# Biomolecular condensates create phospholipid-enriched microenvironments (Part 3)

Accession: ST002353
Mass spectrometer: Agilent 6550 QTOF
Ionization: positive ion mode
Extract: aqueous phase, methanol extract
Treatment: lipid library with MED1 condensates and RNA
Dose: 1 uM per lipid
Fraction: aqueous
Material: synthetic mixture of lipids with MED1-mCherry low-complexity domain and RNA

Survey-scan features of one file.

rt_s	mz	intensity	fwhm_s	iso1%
1089	259.166	2.9e3	16	-
1089	331.260	2.7e3	12	-
1089	658.963	2.4e3	16	-
1089	411.359	2.2e3	10	-
1089	286.240	2.2e3	24	-
1089	324.188	2.1e3	20	-
1089	261.182	2.0e3	7	-
1089	630.156	1.9e3	12	-
1090	302.147	7.2e3	88	-
1090	88.978	5.5e3	45	-
1090	229.143	4.2e3	51	-
1090	753.078	2.6e3	63	-
1090	123.081	2.4e3	14	-
1090	285.108	2.3e3	10	-
1091	261.145	3.8e3	76	-
1091	323.257	3.6e3	66	-
1091	264.243	2.5e3	18	-
1091	179.108	2.1e3	5	-
1091	308.190	1.8e3	8	-
1092	335.180	1.2e4	100	-
1092	259.198	4.8e3	35	-
1092	479.024	4.7e3	68	-
1092	275.166	4.5e3	24	-
1092	143.081	3.7e3	72	-
1092	361.197	2.6e3	55	-
1092	227.090	2.4e3	13	-
1093	316.161	1.9e4	96	-
1093	360.046	1.2e4	107	-
1093	345.167	1.0e4	106	24
1093	223.129	5.5e3	87	-
1093	318.176	5.0e3	58	-
1093	251.162	5.0e3	83	-
1093	323.218	4.8e3	76	-
1093	321.204	3.7e3	66	-
1093	230.175	2.8e3	9	-
1093	267.230	2.8e3	71	-
1093	385.340	2.4e3	11	-
1094	269.209	1.2e4	136	-
1094	235.132	6.8e3	106	-
1094	292.160	4.7e3	50	-
1094	286.209	3.0e3	25	-
1094	197.119	2.2e3	16	-
1094	208.133	2.0e3	13	-
1095	680.421	6.0e3	81	-
1095	716.492	4.5e3	88	-
1095	336.927	4.2e3	73	-
1095	331.221	3.6e3	18	-
1095	185.117	2.8e3	55	-
1095	387.285	1.9e3	18	-
1096	218.937	2.2e4	84	-
1096	305.172	8.5e3	73	-
1096	299.223	7.9e3	47	-
1096	385.302	3.6e3	20	-
1096	319.224	3.5e3	66	-
1096	243.937	2.6e3	34	-
1096	280.203	2.6e3	4	-
1096	451.317	2.5e3	60	-
1096	252.162	2.2e3	8	-
1096	297.131	1.9e3	13	-
1097	331.188	1.4e4	90	-
1097	281.173	8.0e3	107	-
1097	289.247	4.6e3	8	-
1097	391.284	4.4e3	88	-
1097	375.215	4.0e3	73	-
1097	275.236	3.3e3	18	-
1097	265.214	3.0e3	60	-
1097	295.261	2.6e3	18	-
1098	291.230	6.6e3	89	-
1098	199.171	5.6e3	89	-
1098	301.213	5.3e3	64	-
1098	167.106	3.3e3	75	-
1098	314.239	3.2e3	45	-
1098	365.257	3.1e3	7	-
1098	245.187	3.1e3	44	-
1098	155.107	2.6e3	25	-
1098	191.143	2.5e3	6	-
1098	296.107	2.3e3	6	-
1099	209.079	1.2e4	106	-
1099	223.095	9.8e3	103	-
1099	278.903	8.4e3	82	-
1099	283.263	5.5e3	8	-
1099	263.199	5.2e3	86	-
1099	271.199	4.5e3	67	-
1099	349.306	3.5e3	79	-
1099	309.279	2.9e3	15	-
1099	537.023	2.9e3	28	-
1099	111.090	2.5e3	11	-
1099	199.096	2.2e3	10	-
1100	317.172	2.3e4	104	-
1100	300.166	1.6e4	114	-
1100	249.145	5.5e3	84	-
1100	197.080	2.9e3	8	-
1100	366.096	2.7e3	43	-
1100	282.175	2.2e3	8	-
1100	658.964	2.0e3	7	-
1101	308.153	7.2e3	79	-
1101	321.240	6.3e3	75	-
1101	285.241	4.5e3	25	-
1101	278.261	3.3e3	21	-
1101	193.123	3.0e3	30	-
